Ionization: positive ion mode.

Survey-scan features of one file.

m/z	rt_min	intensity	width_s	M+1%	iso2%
465.412	17.21	2.2e1	4	-	-
421.325	17.22	9.4e1	3	-	-
554.556	17.22	7.7e1	6	45	-
649.638	17.22	7.2e1	8	-	-
658.616	17.22	7.1e1	12	-	-
602.564	17.22	6.7e1	12	-	-
734.746	17.22	5.7e1	8	-	-
399.307	17.22	5.5e1	3	-	-
586.525	17.22	4.9e1	7	-	-
679.675	17.22	4.8e1	7	-	-
563.524	17.22	4.8e1	12	-	-
766.736	17.22	3.0e1	12	-	-
612.540	17.22	2.8e1	4	-	-
217.106	17.22	2.3e1	7	-	-
576.539	17.23	8.3e1	9	-	-
265.963	17.23	8.3e1	10	-	-
617.564	17.23	6.3e1	7	-	-
548.513	17.23	5.1e1	3	-	-
655.595	17.23	4.2e1	7	-	-
129.990	17.23	3.5e1	3	-	-
545.481	17.23	3.2e1	5	-	-
740.703	17.23	3.2e1	4	-	-
464.379	17.23	2.8e1	5	-	-
326.879	17.23	2.2e1	6	-	-
616.579	17.23	7.5e1	8	-	-
893.479	17.23	5.2e1	6	-	-
522.508	17.23	3.7e1	5	-	-
707.716	17.23	3.5e1	6	-	-
713.667	17.23	2.6e1	4	-	-
598.627	17.23	2.5e1	4	-	-
564.545	17.24	8.6e1	19	-	-
652.658	17.24	8.6e1	8	-	-
694.668	17.24	7.8e1	5	-	-
607.599	17.24	7.4e1	7	-	-
647.622	17.24	7.1e1	20	-	-
579.552	17.24	6.3e1	3	-	-
524.524	17.24	5.7e1	4	-	-
629.571	17.24	5.4e1	25	-	-
686.654	17.24	5.1e1	9	-	-
522.498	17.24	4.1e1	3	-	-
760.725	17.24	3.8e1	5	-	-
525.513	17.24	3.4e1	9	-	-
717.693	17.24	3.4e1	3	-	-
506.473	17.24	2.9e1	4	-	-
646.619	17.25	9.6e1	21	-	-
635.617	17.25	7.4e1	12	-	-
614.545	17.25	5.8e1	7	-	-
619.444	17.25	4.8e1	4	-	-
721.639	17.25	3.8e1	4	-	-
725.671	17.25	3.2e1	4	-	-
401.933	17.25	2.9e1	6	-	-
498.495	17.25	2.8e1	6	-	-
623.620	17.26	7.6e1	14	-	-
487.363	17.26	4.5e1	9	-	-
339.345	17.26	3.8e1	3	-	-
655.586	17.26	3.4e1	8	-	-
542.559	17.26	2.7e1	12	-	-
764.742	17.26	2.6e1	6	-	-
484.488	17.26	2.3e1	13	-	-
610.619	17.27	8.9e1	16	-	-
616.566	17.27	8.1e1	4	-	-
688.651	17.27	7.5e1	2	-	-
593.566	17.27	7.2e1	5	-	-
562.528	17.27	7.1e1	18	-	-
718.690	17.27	5.8e1	10	-	-
430.916	17.27	5.8e1	20	-	-
273.168	17.27	5.0e1	19	-	-
469.926	17.27	4.1e1	6	-	-
355.283	17.27	3.7e1	3	-	-
523.487	17.27	3.1e1	3	-	-
215.124	17.27	3.0e1	23	-	-
584.499	17.27	2.6e1	4	-	-
664.666	17.28	9.4e1	17	-	-
630.586	17.28	9.3e1	5	-	-
676.663	17.28	9.1e1	24	-	-
666.663	17.28	7.3e1	6	-	-
702.676	17.28	6.8e1	7	-	-
589.539	17.28	5.5e1	10	-	-
469.919	17.28	3.8e1	5	-	-
687.653	17.28	3.8e1	3	-	-
401.939	17.28	3.3e1	4	-	-
742.700	17.28	3.3e1	7	-	-
539.527	17.28	3.0e1	5	-	-
733.691	17.28	3.0e1	4	-	-
532.471	17.28	3.0e1	4	-	-
934.529	17.28	2.6e1	7	-	-
427.298	17.28	2.5e1	5	-	-
507.467	17.28	2.3e1	13	-	-
619.591	17.28	6.6e1	25	-	-
572.501	17.28	3.7e1	9	-	-
584.618	17.28	3.1e1	4	-	-
693.710	17.28	2.6e1	6	-	-
103.955	17.28	2.3e1	3	-	-
514.538	17.28	2.3e1	4	-	-
658.625	17.29	6.4e1	3	-	-
574.527	17.29	6.1e1	15	-	-
399.314	17.29	5.9e1	13	-	-
642.585	17.29	5.8e1	3	-	-
560.521	17.29	5.4e1	6	-	-
724.690	17.29	4.8e1	5	-	-
534.496	17.29	4.7e1	12	-	-
775.533	17.29	4.3e1	5	-	-
129.987	17.29	4.3e1	10	-	-
745.661	17.29	3.6e1	4	-	-
566.891	17.29	3.4e1	5	-	-
634.875	17.29	2.8e1	7	-	-
585.516	17.29	2.4e1	6	-	-
528.540	17.29	2.4e1	8	-	-
550.525	17.30	6.6e1	8	-	-
443.329	17.30	6.2e1	10	-	-
520.481	17.30	3.9e1	9	-	-
531.388	17.30	3.7e1	3	-	-
654.678	17.30	3.2e1	6	-	-
749.722	17.30	2.9e1	10	-	-
768.721	17.30	2.6e1	5	-	-
605.899	17.30	2.5e1	4	-	-
566.560	17.31	9.7e1	10	-	-
540.541	17.31	6.0e1	6	-	-
708.688	17.31	5.8e1	10	-	-
698.654	17.31	5.2e1	10	-	-
670.613	17.31	4.9e1	2	-	-
547.491	17.31	4.0e1	24	-	-
535.506	17.31	3.3e1	4	-	-
229.139	17.31	3.1e1	10	-	-
498.905	17.31	2.8e1	4	-	-
543.467	17.31	2.1e1	10	-	-
637.628	17.32	6.7e1	2	-	-
688.659	17.32	6.3e1	6	-	-
686.514	17.32	5.8e1	7	-	-
430.916	17.32	5.8e1	20	-	-
701.685	17.32	3.4e1	5	-	-
512.508	17.32	3.4e1	4	-	-
586.535	17.32	3.2e1	4	-	-
669.607	17.33	5.4e1	2	-	-
614.562	17.33	5.4e1	7	-	-
560.511	17.33	4.7e1	6	-	-
728.692	17.33	4.3e1	6	-	-
756.697	17.33	3.3e1	5	-	-
722.704	17.34	6.6e1	5	-	-
548.515	17.34	6.4e1	4	-	-
536.508	17.34	6.2e1	25	-	-
673.619	17.34	6.1e1	5	-	-
706.690	17.34	5.8e1	8	-	-
712.663	17.34	4.3e1	8	-	-
639.664	17.34	3.8e1	6	-	-
533.488	17.34	3.0e1	12	-	-
555.566	17.34	2.9e1	4	-	-
595.581	17.34	6.5e1	8	-	-
430.907	17.34	5.7e1	5	-	-
591.555	17.34	5.7e1	4	-	-
665.669	17.34	5.6e1	3	-	-
579.560	17.34	5.6e1	6	-	-
553.550	17.34	4.6e1	5	-	-
362.928	17.34	4.5e1	15	-	-
575.518	17.34	3.9e1	5	-	-
537.512	17.34	3.8e1	17	-	-
750.722	17.34	3.8e1	9	-	-
569.579	17.34	3.7e1	7	-	-
729.657	17.34	3.5e1	5	-	-
541.553	17.34	2.8e1	11	-	-
886.632	17.34	2.3e1	7	-	-
596.605	17.35	9.2e1	45	-	-
582.592	17.35	8.6e1	27	-	-
674.649	17.35	8.6e1	28	-	-
609.599	17.35	6.9e1	8	-	-
512.517	17.35	4.1e1	23	-	-
546.493	17.35	4.0e1	17	-	-
518.467	17.35	3.0e1	7	-	-
532.468	17.35	2.7e1	5	-	-
527.546	17.35	2.3e1	4	-	-
635.625	17.36	8.1e1	9	-	-
607.590	17.36	7.9e1	26	-	-
690.665	17.36	7.2e1	7	-	-
663.656	17.36	6.7e1	5	-	-
623.445	17.36	6.6e1	7	-	-
645.600	17.36	5.4e1	5	-	-
764.741	17.36	3.6e1	4	-	-
760.732	17.36	3.4e1	7	-	-
717.701	17.36	3.1e1	5	-	-
751.735	17.36	2.4e1	5	-	-
590.559	17.37	9.0e1	32	-	-
265.961	17.37	7.8e1	7	-	-
576.542	17.37	7.6e1	16	-	-
601.532	17.37	5.7e1	3	-	-
587.524	17.37	5.6e1	9	-	-
617.576	17.37	5.6e1	9	-	-
627.553	17.37	3.8e1	8	-	-
523.500	17.37	3.2e1	10	-	-
752.716	17.37	3.2e1	5	-	-
498.895	17.37	3.1e1	5	-	-
433.332	17.37	2.9e1	11	-	-
494.462	17.37	2.8e1	9	-	-
588.541	17.38	6.4e1	25	-	-
643.588	17.38	4.9e1	12	-	-
685.630	17.38	4.6e1	10	-	-
573.511	17.38	3.3e1	5	-	-
570.586	17.38	3.1e1	4	-	-
554.566	17.39	7.5e1	14	-	-
647.610	17.39	7.1e1	7	-	-
564.538	17.39	6.8e1	5	-	-
